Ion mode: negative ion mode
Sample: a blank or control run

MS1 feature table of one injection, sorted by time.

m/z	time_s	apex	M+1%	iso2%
128.9662	658	8.3e4	-	-
381.2014	658	8.2e4	-	-
303.0259	658	6.9e4	-	-
295.0205	658	6.7e4	-	-
149.0229	658	6.0e4	-	-
249.1486	658	5.7e4	-	-
229.1431	660	6.1e4	-	-
200.9106	660	6.0e4	-	-
174.5047	660	6.0e4	-	-
102.0081	660	4.9e4	-	-
139.0498	662	7.3e4	-	-
119.0334	664	1.8e5	-	-
112.0137	664	7.3e4	-	-
329.2870	666	7.6e4	-	-
150.0293	666	7.3e4	-	-
396.0235	666	6.0e4	-	-
136.0188	668	1.2e5	-	-
170.9588	668	6.6e4	-	-
255.0263	668	6.5e4	-	-
133.0643	668	6.5e4	-	-
126.0079	670	6.4e4	-	-
173.0440	672	7.1e4	-	-
145.1219	672	6.1e4	-	-
321.0360	672	5.6e4	-	-
91.0296	674	1.6e5	-	-
124.9932	674	1.1e5	-	-
172.0965	674	1.0e5	-	-
311.1674	674	9.6e4	-	-
238.0359	674	8.2e4	-	-
133.0499	674	7.5e4	-	-
110.0062	674	7.3e4	-	-
240.9991	674	7.3e4	-	-
111.0073	674	7.1e4	-	-
154.9460	674	6.2e4	-	-
215.1276	674	6.0e4	-	-
163.0751	674	5.7e4	-	-
184.9597	674	5.1e4	-	-
87.0266	674	4.7e4	-	-
90.0082	674	4.3e4	-	-
208.0168	676	6.6e4	-	-
194.0185	678	1.3e5	-	-
377.0160	678	8.4e4	-	-
189.0039	678	7.8e4	-	-
91.0490	678	7.6e4	-	-
253.0188	678	6.5e4	-	-
125.0592	680	8.6e4	-	-
153.0290	680	7.1e4	-	-
208.0441	680	5.9e4	-	-
112.0218	680	5.6e4	-	-
136.0191	682	1.6e5	-	-
208.0351	682	1.3e5	-	-
328.0210	682	7.8e4	-	-
205.1584	682	7.3e4	-	-
184.9665	682	7.0e4	-	-
159.0015	684	6.4e4	-	-
92.0460	684	5.7e4	-	-
406.9003	686	1.3e5	-	-
183.0650	686	6.8e4	-	-
172.0138	686	5.9e4	-	-
238.1073	688	5.5e4	-	-
257.2382	690	8.4e4	-	-
228.2038	690	7.0e4	-	-
116.0419	690	6.4e4	-	-
89.0423	690	6.0e4	-	-
338.0531	690	5.6e4	-	-
186.9319	692	1.2e5	-	-
172.1410	692	7.6e4	-	-
269.2476	692	6.1e4	-	-
169.9095	692	5.9e4	-	-
126.0182	692	5.7e4	-	-
136.0083	694	1.6e5	-	-
208.0148	694	1.4e5	-	-
253.2162	694	7.9e4	-	-
200.1724	694	6.2e4	-	-
290.0152	694	6.2e4	-	-
155.0448	694	4.9e4	-	-
124.9932	696	1.2e5	-	-
194.0188	696	9.8e4	-	-
305.0318	696	7.3e4	-	-
185.0283	696	7.2e4	-	-
124.0023	696	6.9e4	-	-
133.0140	698	9.3e4	-	-
238.8689	698	9.0e4	-	-
165.9960	698	7.8e4	-	-
102.0081	698	6.7e4	-	-
368.0351	698	6.5e4	-	-
94.0283	698	6.1e4	-	-
237.0043	698	6.1e4	-	-
136.0206	698	5.4e4	-	-
125.0957	700	1.0e5	-	-
220.0100	700	7.7e4	-	-
309.0269	700	7.1e4	-	-
134.9593	700	4.6e4	-	-
97.0280	702	8.7e4	-	-
215.0197	702	7.8e4	-	-
87.0266	702	6.2e4	-	-
144.0732	702	5.6e4	-	-
91.0296	703	1.7e5	-	-
240.8696	703	1.1e5	-	-
172.0965	703	8.5e4	-	-
167.0699	703	7.3e4	-	-
255.0261	703	7.1e4	-	-
327.2316	703	6.4e4	-	-
133.0495	703	6.3e4	-	-
138.9423	703	5.7e4	-	-
118.0211	703	5.1e4	-	-
131.0109	705	6.8e4	-	-
135.0490	705	6.6e4	-	-
217.1069	705	6.4e4	-	-
121.0644	705	6.1e4	-	-
194.0185	707	1.3e5	-	-
83.9926	707	8.8e4	-	-
242.0308	707	8.4e4	-	-
147.0285	707	8.2e4	-	-
101.0059	707	7.2e4	-	-
159.0015	707	7.1e4	-	-
352.0407	707	6.4e4	-	-
282.2508	707	6.2e4	-	-
170.9588	707	6.0e4	-	-
88.0470	707	6.0e4	-	-
255.1227	707	5.9e4	-	-
268.0702	707	5.5e4	-	-
149.9877	710	1.1e5	-	-
277.0299	710	8.2e4	-	-
172.9689	710	8.0e4	-	-
173.0441	710	6.7e4	-	-
177.0906	710	6.3e4	-	-
180.0651	710	5.9e4	-	-
115.0498	710	4.2e4	-	-
124.9931	712	1.3e5	-	-
266.0211	712	9.0e4	-	-
325.1828	712	5.3e4	-	-
321.0362	712	4.7e4	-	-
104.0338	713	6.3e4	-	-
126.0181	713	4.4e4	-	-
99.0073	715	6.5e4	-	-
118.0396	715	6.1e4	-	-
133.0644	715	5.4e4	-	-
108.0440	715	4.7e4	-	-
239.0585	715	4.6e4	-	-
138.9396	717	9.5e4	-	-
92.0239	717	6.2e4	-	-
200.1723	717	6.1e4	-	-
178.0244	717	6.1e4	-	-
299.2579	720	8.7e4	-	-
257.1385	720	6.5e4	-	-
160.0601	720	6.5e4	-	-
125.0957	720	6.3e4	-	-
156.0110	722	7.9e4	-	-
136.0388	722	7.8e4	-	-
82.0283	722	7.5e4	-	-
145.1219	722	7.0e4	-	-
129.0179	722	4.5e4	-	-
122.9920	724	1.1e5	-	-
71.0124	724	8.9e4	-	-
343.0318	724	7.6e4	-	-
192.0036	724	7.4e4	-	-
249.1485	724	7.1e4	-	-
147.0285	724	6.5e4	-	-
203.0296	724	4.8e4	-	-
194.0184	726	1.4e5	-	-
103.9974	726	8.4e4	-	-
170.9954	726	8.3e4	-	-
283.0476	726	8.0e4	-	-
227.1276	726	7.1e4	-	-
111.9359	726	6.7e4	-	-
278.0138	726	6.6e4	-	-
194.9815	726	6.4e4	-	-
240.9991	726	6.0e4	-	-
327.2316	726	5.9e4	-	-
120.0188	726	5.5e4	-	-
338.0528	726	4.8e4	-	-
102.0262	726	4.7e4	-	-
136.0082	727	1.5e5	-	-
116.9814	727	1.1e5	-	-
252.0266	727	1.0e5	-	-
278.0418	727	8.3e4	-	-
316.0422	727	8.1e4	-	-
340.0936	727	7.7e4	-	-
217.1068	727	6.3e4	-	-
269.2475	729	8.7e4	-	-
160.9479	729	6.6e4	-	-
333.0266	729	6.1e4	-	-
102.0081	729	5.3e4	-	-
295.0207	729	4.9e4	-	-
208.0354	732	1.3e5	-	-
220.1775	732	9.6e4	-	-
77.0129	732	9.2e4	-	-
140.0338	732	7.7e4	-	-
261.1485	732	7.1e4	-	-
177.0906	732	5.9e4	-	-
170.0174	732	5.7e4	-	-
224.9291	732	5.1e4	-	-
225.0237	732	5.1e4	-	-
189.0232	732	5.1e4	-	-
243.1225	734	6.6e4	-	-
325.1829	734	5.9e4	-	-
260.0416	736	5.0e4	-	-
138.9423	736	4.7e4	-	-
136.0084	737	1.3e5	-	-
235.0097	737	1.0e5	-	-
153.0290	737	8.3e4	-	-
381.2013	737	8.1e4	-	-
215.0198	737	7.6e4	-	-
361.0940	737	7.6e4	-	-
293.0530	737	7.1e4	-	-
110.0062	737	7.0e4	-	-
91.0490	737	5.8e4	-	-
377.0159	737	5.3e4	-	-
180.0652	737	4.8e4	-	-
153.0542	737	4.8e4	-	-
202.0118	739	9.1e4	-	-
118.0494	739	7.0e4	-	-
238.1073	739	6.8e4	-	-
221.0206	739	5.8e4	-	-
76.9685	739	4.9e4	-	-
126.0080	742	5.9e4	-	-
150.0545	742	5.8e4	-	-
200.9104	742	4.9e4	-	-
147.0014	744	7.6e4	-	-
206.0298	744	6.6e4	-	-
268.0701	744	6.5e4	-	-
121.0643	744	5.1e4	-	-
241.1434	744	4.5e4	-	-
305.0319	745	8.2e4	-	-
169.1219	745	7.1e4	-	-
257.1385	745	6.6e4	-	-
127.0499	745	5.1e4	-	-
168.1015	745	4.3e4	-	-
125.0022	747	9.6e4	-	-
183.0297	747	7.8e4	-	-
165.0059	749	9.7e4	-	-
228.2037	749	6.3e4	-	-
240.9991	749	5.5e4	-	-
329.2867	749	5.4e4	-	-
112.0137	751	7.0e4	-	-
172.1409	751	6.9e4	-	-
396.0236	751	6.5e4	-	-
172.1045	751	5.7e4	-	-
299.2580	751	5.6e4	-	-
149.9869	754	1.4e5	-	-
208.0148	754	1.2e5	-	-
257.1020	754	8.8e4	-	-
168.0300	754	8.0e4	-	-
266.0421	754	8.0e4	-	-
130.9449	754	7.5e4	-	-
194.9816	754	6.9e4	-	-
85.0110	754	6.8e4	-	-
249.1483	754	6.8e4	-	-
102.0081	754	6.8e4	-	-
159.0015	754	6.2e4	-	-
128.0702	756	9.0e4	-	-
111.9359	756	7.9e4	-	-
255.1227	756	7.0e4	-	-
368.0536	757	7.5e4	-	-
167.0083	757	6.2e4	-	-
290.0421	757	4.8e4	-	-
181.0233	757	4.6e4	-	-
124.9930	759	1.2e5	-	-
194.9045	759	1.0e5	-	-
108.0439	759	5.6e4	-	-
286.0205	759	5.6e4	-	-
224.9292	759	5.5e4	-	-
243.1590	759	5.4e4	-	-
129.0371	759	5.1e4	-	-
193.0703	761	9.2e4	-	-
136.9410	761	8.3e4	-	-
144.0287	761	7.5e4	-	-
213.1119	761	6.5e4	-	-
208.0166	763	7.7e4	-	-
131.0109	763	7.5e4	-	-
91.0490	763	7.2e4	-	-
141.9362	763	6.9e4	-	-
131.9923	763	5.7e4	-	-
184.9665	763	5.6e4	-	-
229.0465	763	5.1e4	-	-
239.1275	763	5.0e4	-	-
257.1382	763	5.0e4	-	-
184.9596	763	4.5e4	-	-
192.0037	765	6.4e4	-	-
208.0441	765	5.6e4	-	-
118.0070	765	4.3e4	-	-
91.0297	767	1.7e5	-	-
183.9985	767	9.9e4	-	-
129.0289	767	5.9e4	-	-
160.5106	769	8.1e4	-	-
241.0467	769	5.0e4	-	-
309.0269	771	6.8e4	-	-
255.1227	771	6.5e4	-	-
167.0698	771	5.6e4	-	-
290.0155	771	4.8e4	-	-
132.9828	773	6.5e4	-	-
356.0634	773	6.4e4	-	-
242.1750	773	5.8e4	-	-
187.0600	773	4.5e4	-	-
184.0601	773	3.7e4	-	-
318.0366	776	8.5e4	-	-
118.0395	776	7.4e4	-	-
195.1377	776	6.7e4	-	-
229.1432	776	6.0e4	-	-
238.1071	776	5.9e4	-	-
240.9991	776	5.8e4	-	-
136.0208	776	5.8e4	-	-
89.0423	776	5.4e4	-	-
200.9103	776	5.3e4	-	-
120.0188	776	4.6e4	-	-
125.0228	777	8.3e4	-	-
217.1068	777	6.4e4	-	-
260.0416	777	5.3e4	-	-
134.9594	779	6.4e4	-	-
136.0083	781	1.5e5	-	-
251.0242	781	8.3e4	-	-
216.9990	781	6.4e4	-	-
102.0263	781	5.6e4	-	-
159.0014	781	5.1e4	-	-
92.0239	783	8.1e4	-	-
165.0058	783	6.3e4	-	-
229.1068	783	6.1e4	-	-
243.1226	783	5.7e4	-	-
180.0067	783	5.5e4	-	-
118.0212	783	5.3e4	-	-
187.1325	783	5.0e4	-	-
148.9603	785	8.9e4	-	-
166.0498	785	8.0e4	-	-
194.9044	785	6.7e4	-	-
229.0469	785	6.3e4	-	-
241.1432	785	5.5e4	-	-
327.2313	785	5.2e4	-	-
121.0643	787	6.3e4	-	-
97.0280	790	6.5e4	-	-
168.1015	790	6.5e4	-	-
264.0359	790	5.8e4	-	-
211.1326	790	5.8e4	-	-
132.0551	792	1.4e5	-	-
368.0538	792	5.1e4	-	-
278.0141	792	4.6e4	-	-
144.0732	792	4.5e4	-	-
220.0100	794	8.1e4	-	-
195.0067	794	7.4e4	-	-
139.0749	794	6.7e4	-	-
131.0109	794	6.4e4	-	-
185.0283	794	6.3e4	-	-
112.0137	794	6.2e4	-	-
135.0015	794	6.0e4	-	-
297.0461	794	4.5e4	-	-
134.0344	796	9.8e4	-	-
150.0293	796	8.4e4	-	-
119.0002	796	7.1e4	-	-
114.9347	796	5.2e4	-	-
208.0441	796	4.5e4	-	-
125.0022	798	8.9e4	-	-
173.0442	798	8.0e4	-	-
257.1020	798	7.6e4	-	-
278.0419	798	7.4e4	-	-
228.9989	798	6.7e4	-	-
140.0338	798	6.6e4	-	-
381.2015	798	6.2e4	-	-
88.0470	798	6.0e4	-	-
356.0634	798	4.9e4	-	-
115.0498	798	4.5e4	-	-
101.0059	799	7.7e4	-	-
147.0284	799	7.5e4	-	-
130.0575	799	6.9e4	-	-
134.9593	799	4.3e4	-	-
165.0542	802	1.0e5	-	-
149.0083	802	6.3e4	-	-
126.0294	802	4.1e4	-	-
151.0497	803	8.3e4	-	-
104.0338	803	7.9e4	-	-
257.1383	803	6.3e4	-	-
177.0906	803	6.0e4	-	-
243.1224	803	4.5e4	-	-
136.0083	805	1.3e5	-	-
129.0178	805	6.8e4	-	-
178.0243	805	5.9e4	-	-
149.9868	807	1.1e5	-	-
183.0032	807	8.1e4	-	-
166.0498	807	7.7e4	-	-
257.2383	807	7.5e4	-	-
299.2578	807	7.1e4	-	-
229.0467	807	6.2e4	-	-
222.9135	807	6.0e4	-	-
187.0599	807	6.0e4	-	-
205.1584	807	5.8e4	-	-
132.9828	807	5.8e4	-	-
239.0583	807	5.4e4	-	-
79.9553	807	4.6e4	-	-
197.0805	809	9.5e4	-	-
225.0236	809	7.4e4	-	-
249.0154	809	6.8e4	-	-
136.0208	809	6.1e4	-	-
183.0298	809	5.2e4	-	-
136.0191	811	1.4e5	-	-
125.0024	811	1.0e5	-	-
228.2038	811	7.5e4	-	-
127.0497	811	6.2e4	-	-
124.0023	811	5.4e4	-	-
88.0470	811	5.0e4	-	-
114.9347	814	6.9e4	-	-
92.9998	816	7.1e4	-	-
